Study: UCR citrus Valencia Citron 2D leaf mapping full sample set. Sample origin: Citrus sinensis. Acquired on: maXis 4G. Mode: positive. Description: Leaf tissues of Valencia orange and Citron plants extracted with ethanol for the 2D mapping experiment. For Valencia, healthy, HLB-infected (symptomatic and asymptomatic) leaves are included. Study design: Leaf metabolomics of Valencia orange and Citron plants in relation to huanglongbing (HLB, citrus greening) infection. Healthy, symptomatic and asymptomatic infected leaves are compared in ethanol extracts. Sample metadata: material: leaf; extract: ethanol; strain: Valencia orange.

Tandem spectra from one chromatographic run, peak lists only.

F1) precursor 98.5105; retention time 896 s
mz,intensity
87.003,100
96.007,67
77.998,7
97.010,7
77.000,4
88.003,3
90.946,3
96.129,3

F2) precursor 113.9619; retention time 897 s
mz,intensity
113.962,100
90.946,69
100.941,19
108.957,19
99.005,2
91.948,2

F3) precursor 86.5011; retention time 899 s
mz,intensity
77.997,100
84.943,39
81.936,33
74.936,25

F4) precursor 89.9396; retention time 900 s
mz,intensity
87.003,100
77.995,15
82.995,7
